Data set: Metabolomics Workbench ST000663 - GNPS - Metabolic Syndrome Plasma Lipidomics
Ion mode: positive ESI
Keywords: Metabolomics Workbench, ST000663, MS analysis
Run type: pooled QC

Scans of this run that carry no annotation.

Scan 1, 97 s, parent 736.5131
89.060 1
133.085 2
177.109 2
184.071 3
221.139 2
261.221 3
303.269 1
305.246 4
397.240 1
458.346 2
478.348 1
496.329 1
573.199 1
676.304 11
718.466 2
719.496 12
734.146 2
734.182 1
736.519 100

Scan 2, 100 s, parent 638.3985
104.110 2
125.003 1
184.074 29
184.097 1
437.024 2
437.214 1
478.239 1
478.265 4
478.288 1
482.732 2
498.357 2
519.252 1
534.291 17
534.313 2
552.293 5
578.333 10
587.035 2
638.401 100

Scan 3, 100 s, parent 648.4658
87.043 1
89.060 1
133.085 4
147.083 1
165.090 1
177.103 1
177.116 1
184.069 4
221.135 2
235.126 1
261.216 3
261.229 1
265.162 1
287.245 1
305.248 6
331.264 1
349.276 3
403.230 2
481.362 1
491.282 4
631.437 23
648.466 100

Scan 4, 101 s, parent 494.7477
60.084 20
86.098 20
104.106 44
125.003 33
136.931 30
184.075 100
229.004 51
295.192 29
313.278 15
431.201 35
432.184 18
435.148 27
463.760 37
464.260 18
472.778 14
478.325 28

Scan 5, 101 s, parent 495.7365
86.099 3
104.107 17
124.994 10
184.073 100
258.111 5
313.272 5
313.297 3
419.245 3
419.259 4
478.329 55

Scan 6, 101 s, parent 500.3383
60.085 12
86.095 7
87.098 9
104.105 49
105.110 24
106.109 9
125.001 9
161.018 8
166.059 6
184.071 100
185.078 60
186.076 91
187.079 41
188.083 13
313.267 14
314.280 25
423.270 13
443.262 17
443.283 10
444.270 13
478.283 13
480.350 22
482.342 79
496.319 10
496.337 23
497.341 11
497.357 11
498.771 10

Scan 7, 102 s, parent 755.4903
104.107 9
184.073 10
428.365 3
459.247 13
460.246 1
478.325 11
479.335 1
496.338 58
497.343 21
518.320 60
519.323 20
519.353 2
598.266 2
693.283 2
701.371 2
755.488 100

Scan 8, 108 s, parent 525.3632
86.100 1
104.107 3
105.111 2
106.113 1
125.000 1
127.000 1
166.062 1
184.073 13
185.076 8
186.077 9
187.079 2
342.300 1
469.276 1
469.284 1
505.342 1
506.362 1
507.351 9
522.358 4
525.361 100

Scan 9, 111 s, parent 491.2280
165.029 17
183.040 24
210.990 4
229.003 49
379.102 16
435.166 100
474.177 7
491.221 18

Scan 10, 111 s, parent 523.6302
86.098 5
104.108 26
105.111 7
125.000 7
166.063 2
184.074 100
185.077 33
258.111 3
340.293 7
446.276 3
505.349 61
521.679 7

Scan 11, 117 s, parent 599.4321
184.076 2
219.175 4
319.192 100
337.207 21
364.186 4
435.174 2
470.218 2
497.185 3
526.293 6
599.433 56

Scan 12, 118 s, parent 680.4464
86.099 1
104.110 3
124.997 3
184.073 27
203.013 1
399.766 1
497.371 2
497.388 1
501.225 2
532.331 1
540.311 6
560.276 2
620.320 14
621.393 11
622.376 3
622.400 8
636.219 1
680.445 100

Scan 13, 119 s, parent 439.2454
107.086 3
119.086 5
129.053 2
133.064 6
135.081 10
159.116 5
161.132 5
177.127 2
199.110 2
207.101 7
214.953 2
263.126 10
305.175 4
319.194 100
337.204 21
379.216 20
439.247 74

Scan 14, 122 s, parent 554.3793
73.047 1
104.107 5
104.114 2
161.019 2
184.073 11
207.025 4
223.062 9
237.162 2
255.226 4
266.995 4
267.008 2
281.049 12
355.070 17
355.083 5
365.301 5
371.105 32
371.313 5
451.220 6
457.154 8
478.321 2
481.166 2
494.327 3
495.305 44
496.342 24
510.359 9
513.225 2
537.143 3
554.382 100

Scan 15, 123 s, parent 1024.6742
104.107 63
510.356 100
511.361 8
515.353 50
516.348 8
517.340 25
532.320 26
532.338 45
533.322 9
534.336 9
570.349 31
784.992 31
918.450 11
962.512 34
964.494 23
986.587 23

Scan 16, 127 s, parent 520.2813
83.051 2
104.106 4
171.112 4
184.073 25
227.047 5
257.056 2
257.068 2
283.105 6
313.118 30
369.178 4
447.190 44
502.324 7
503.252 100
503.286 6
520.278 9

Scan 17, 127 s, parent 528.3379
104.107 5
133.089 1
135.063 3
136.929 1
162.947 4
184.069 2
185.153 2
327.295 1
387.291 2
388.981 2
389.969 1
400.988 3
403.028 2
405.945 3
415.021 1
415.035 1
423.971 2
458.153 4
469.263 29
469.286 7
469.308 3
472.102 1
477.029 2
477.056 2
491.372 1
493.077 9
528.343 100

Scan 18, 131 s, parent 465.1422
151.042 4
207.033 27
209.030 27
223.062 46
225.067 44
227.037 14
267.011 5
268.001 5
268.995 10
281.049 41
283.052 100
292.304 11
298.079 24
299.065 11
299.081 5
301.062 21
343.021 34
357.072 35
373.104 24

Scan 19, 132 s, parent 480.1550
73.048 2
149.043 12
167.054 6
191.001 3
207.031 30
209.011 4
223.063 77
225.041 17
248.987 2
265.019 7
266.998 12
268.979 4
281.050 100
285.010 3
297.082 45
299.062 15
341.020 7
355.070 37
371.102 39
429.088 6
445.117 14
463.130 33
480.152 9

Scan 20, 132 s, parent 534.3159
115.055 2
119.085 15
120.088 9
121.095 3
131.085 5
133.067 4
134.069 4
135.081 9
147.066 3
181.101 2
184.072 5
184.082 2
209.134 3
222.131 5
237.163 59
238.167 3
245.000 16
279.117 4
281.138 11
321.031 9
335.179 3
377.090 29
433.152 100
489.213 6
517.281 13
517.303 6

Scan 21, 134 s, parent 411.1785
133.065 100
149.020 9
149.030 9
150.029 9
172.946 10
184.076 29
240.100 34
264.094 23
310.161 95
327.062 39

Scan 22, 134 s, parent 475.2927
295.194 100
313.204 37
331.215 4
355.215 39
363.165 2
373.228 12
415.233 8
415.274 4
475.294 3

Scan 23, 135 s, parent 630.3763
83.086 1
91.052 1
100.112 7
119.087 10
133.066 2
184.067 1
187.111 1
263.127 4
307.117 1
355.067 1
397.196 5
399.260 1
411.166 4
517.078 2
531.279 20
531.301 1
543.342 1
570.261 1
571.295 6
630.376 100

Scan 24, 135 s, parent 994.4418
321.031 12
377.085 15
377.108 8
433.151 24
489.219 100
506.238 35
562.320 17
994.448 27

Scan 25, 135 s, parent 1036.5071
119.085 4
235.148 2
307.113 2
397.201 3
531.271 100
547.271 2
548.297 27
548.337 2
1036.499 21

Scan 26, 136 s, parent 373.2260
81.071 2
119.087 3
263.239 3
264.237 4
271.945 7
295.195 100
313.207 38
315.166 4
338.271 12
355.214 17
355.229 13
356.117 14

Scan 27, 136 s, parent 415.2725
98.977 2
295.194 100
303.086 2
313.205 38
331.213 4
355.215 28
373.223 9

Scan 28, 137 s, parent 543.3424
104.103 2
104.111 5
227.065 4
240.099 11
285.296 2
341.307 17
423.230 3
459.224 3
477.227 2
483.280 2
506.278 3
543.346 100

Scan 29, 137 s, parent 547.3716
59.066 3
146.983 23
341.305 15
342.310 37
487.279 22
488.282 100

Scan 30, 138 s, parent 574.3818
104.107 4
184.071 16
227.139 1
452.201 2
453.186 2
454.183 15
471.192 8
472.187 8
472.215 4
478.148 3
514.194 3
539.312 2
556.367 5
556.399 2
557.315 2
574.386 100

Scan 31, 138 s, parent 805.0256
184.074 4
341.298 6
543.334 9
543.344 15
543.371 5
546.354 16
547.365 17
548.356 31
677.005 14
686.326 3
744.954 3
787.564 9
787.584 9
805.028 100

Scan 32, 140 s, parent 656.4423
175.038 1
193.050 3
355.069 1
378.263 1
421.212 1
425.271 1
433.146 2
467.370 3
467.388 1
473.340 1
473.381 27
503.328 1
525.026 1
528.173 1
596.514 1
597.374 27
624.949 1
638.255 1
638.327 3
639.324 2
654.329 4
656.444 100

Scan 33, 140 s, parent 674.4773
104.106 10
125.099 4
146.980 4
184.073 74
213.109 5
213.119 4
227.129 17
383.205 47
401.215 39
401.246 3
469.337 6
469.362 27
483.360 9
489.367 24
490.358 18
491.363 60
511.392 9
545.312 6
546.348 60
597.376 8
612.375 6
614.312 6
614.352 22
615.353 100
615.380 23
639.140 10
639.450 95
657.466 12

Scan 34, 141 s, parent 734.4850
104.106 4
184.071 48
245.136 2
341.316 2
477.773 2
487.283 18
524.381 3
541.308 3
541.329 9
546.355 100
554.323 3
562.301 4
576.303 5
606.378 21
621.111 9
672.213 3
674.405 2
675.329 14
676.449 5
676.470 14
717.309 16

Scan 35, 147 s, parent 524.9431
86.098 6
104.108 25
125.000 9
166.063 3
184.074 100
258.111 3
341.305 7
447.287 3
506.361 42
522.691 4

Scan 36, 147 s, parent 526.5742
86.098 5
104.108 28
105.111 10
106.113 3
125.000 6
184.074 100
185.077 48
186.078 33
341.305 2
342.308 3
343.311 6
449.294 4
506.360 3
508.366 70
524.692 7

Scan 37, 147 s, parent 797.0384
104.108 7
184.074 7
487.280 17
506.357 12
524.370 74
538.384 2
546.353 92
682.344 2
729.398 2
785.420 2
797.038 100

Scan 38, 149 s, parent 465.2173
119.085 6
131.087 3
147.078 3
193.110 4
197.073 4
205.095 4
220.125 41
222.139 3
223.148 22
225.069 11
235.148 100
237.166 18
251.149 5
281.106 6
283.050 3
299.122 4
313.145 6
331.147 98
357.079 3
361.190 8
405.218 6
407.189 3
430.096 2

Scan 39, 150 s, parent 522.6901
86.098 7
104.108 35
125.000 7
136.930 11
184.074 100
192.958 10
210.965 5
258.111 4
323.222 4
341.307 9
358.667 7
403.195 6
421.197 3
459.219 100
477.229 68
491.795 70
500.799 72
501.301 6
504.344 29
506.359 38
513.317 3
520.275 4

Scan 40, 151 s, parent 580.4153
147.117 2
161.133 2
184.074 6
369.351 100
459.218 17
477.230 8
519.238 2
520.270 27
538.284 3
580.410 32

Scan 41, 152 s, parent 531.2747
91.059 2
104.109 15
119.085 42
131.008 2
133.065 12
161.020 6
220.125 5
235.148 7
243.101 2
279.123 6
307.125 6
321.215 2
341.317 3
342.307 10
348.318 5
397.195 13
411.183 13
427.281 8
428.277 12
453.110 4
471.303 54
472.309 100
531.278 51

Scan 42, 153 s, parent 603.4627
135.061 3
184.076 4
262.050 3
321.210 100
339.221 33
395.180 22
413.182 3
413.206 5
437.195 8
438.206 3
439.163 5
439.194 3
443.270 3
455.200 4
481.172 3
483.201 2
499.215 2
501.198 8
501.209 2
505.300 6
524.348 3
542.224 7
542.260 9
543.203 2
543.260 6
568.379 3
586.300 3
603.464 67

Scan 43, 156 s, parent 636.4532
184.073 47
219.174 2
503.118 1
539.419 1
556.433 1
576.244 1
601.208 2
601.229 1
606.375 5
619.297 3
619.354 3
634.430 2
636.455 100

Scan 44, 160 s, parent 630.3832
73.048 3
100.113 11
102.130 3
119.085 18
147.062 2
207.031 13
223.064 24
223.074 7
263.126 3
266.997 9
281.049 39
297.083 31
299.062 21
307.115 3
355.067 100
371.100 48
373.082 9
397.200 19
411.187 4
429.079 7
447.111 9
531.275 77
595.131 19
599.810 28
600.315 57
613.136 8
615.541 3
630.375 84

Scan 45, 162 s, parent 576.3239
104.105 12
119.085 39
133.066 14
184.076 22
263.119 9
307.114 7
397.207 8
411.170 31
531.275 100
558.393 4
576.324 59

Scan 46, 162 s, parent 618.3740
88.113 26
199.109 6
531.285 6
618.371 100

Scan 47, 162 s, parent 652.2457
135.068 38
184.075 22
451.000 69
539.078 100

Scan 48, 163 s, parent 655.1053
337.022 6
393.084 6
469.115 4
525.178 16
526.182 7
581.241 56
582.245 29
637.303 100
638.307 72

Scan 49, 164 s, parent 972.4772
581.243 16
637.303 100
654.327 23
972.479 19

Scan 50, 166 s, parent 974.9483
337.263 5
337.291 50
338.254 3
338.291 36
525.189 11
581.243 11
582.252 4
637.303 56
638.307 23
639.302 18
639.325 7
640.312 12
641.302 3
643.310 38
644.317 95
654.336 10
655.328 6
656.341 5
659.286 47
661.322 49
662.327 100
966.435 3
971.428 4
974.961 37

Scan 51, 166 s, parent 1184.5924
119.086 3
307.117 2
397.201 6
411.180 3
531.273 100
548.299 10
637.303 12
654.324 6
1184.595 52
